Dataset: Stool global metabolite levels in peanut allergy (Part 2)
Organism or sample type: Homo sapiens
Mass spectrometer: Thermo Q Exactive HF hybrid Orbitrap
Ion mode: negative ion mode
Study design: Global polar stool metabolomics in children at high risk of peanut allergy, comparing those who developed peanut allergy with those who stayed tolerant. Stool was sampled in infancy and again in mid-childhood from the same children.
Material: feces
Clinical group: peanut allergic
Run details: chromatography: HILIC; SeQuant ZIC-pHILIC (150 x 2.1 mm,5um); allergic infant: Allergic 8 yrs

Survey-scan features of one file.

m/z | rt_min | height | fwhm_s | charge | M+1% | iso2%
291.0873 | 7.32 | 4.2e4 | 21 | - | - | -
211.7698 | 7.32 | 4.1e4 | 14 | - | - | -
637.3239 | 7.32 | 3.5e4 | 23 | 1 | 53 | -
94.9632 | 7.32 | 3.5e4 | 13 | - | - | -
227.0671 | 7.35 | 8.0e4 | 25 | - | - | -
158.0454 | 7.35 | 5.2e4 | 22 | - | - | -
113.0235 | 7.35 | 4.7e4 | 18 | - | - | -
416.1776 | 7.36 | 5.5e4 | 67 | - | - | -
149.0602 | 7.36 | 4.1e4 | 45 | - | - | -
193.0173 | 7.36 | 3.5e4 | 17 | - | - | -
135.0445 | 7.39 | 3.7e4 | 26 | - | - | -
103.9980 | 7.39 | 3.6e4 | 16 | - | - | -
95.9792 | 7.41 | 4.4e4 | 21 | - | - | -
267.0468 | 7.43 | 6.4e4 | 16 | - | - | -
115.0392 | 7.43 | 5.4e4 | 12 | - | - | -
114.9355 | 7.43 | 4.5e4 | 19 | - | - | -
275.1033 | 7.43 | 3.4e4 | 31 | - | - | -
457.1928 | 7.45 | 1.9e5 | 35 | - | - | -
368.0833 | 7.45 | 1.5e5 | 24 | 1 | 15 | -
386.0936 | 7.45 | 8.4e4 | 21 | - | - | -
337.1504 | 7.45 | 8.4e4 | 35 | - | - | -
201.0512 | 7.45 | 7.6e4 | 28 | - | - | -
677.2873 | 7.45 | 6.5e4 | 37 | - | - | -
267.0831 | 7.45 | 5.7e4 | 17 | - | - | -
298.0780 | 7.47 | 7.1e4 | 21 | - | - | -
161.0814 | 7.47 | 3.9e4 | 26 | - | - | -
174.0767 | 7.49 | 1.7e5 | 25 | - | - | -
121.0287 | 7.49 | 1.0e5 | 22 | - | - | -
150.0553 | 7.52 | 5.2e4 | 18 | - | - | -
228.0874 | 7.52 | 4.1e4 | 33 | - | - | -
182.0398 | 7.52 | 3.8e4 | 16 | - | - | -
458.1959 | 7.52 | 3.7e4 | 36 | - | - | -
244.0322 | 7.54 | 1.9e5 | 13 | - | - | -
215.0822 | 7.54 | 1.1e5 | 19 | - | - | -
177.0222 | 7.54 | 5.1e4 | 18 | - | - | -
145.0501 | 7.56 | 4.4e4 | 17 | - | - | -
155.0011 | 7.56 | 3.8e4 | 8 | - | - | -
377.1355 | 7.59 | 5.3e4 | 18 | 1 | 32 | -
244.1301 | 7.59 | 5.2e4 | 33 | - | - | -
344.1347 | 7.59 | 5.1e4 | 24 | - | - | -
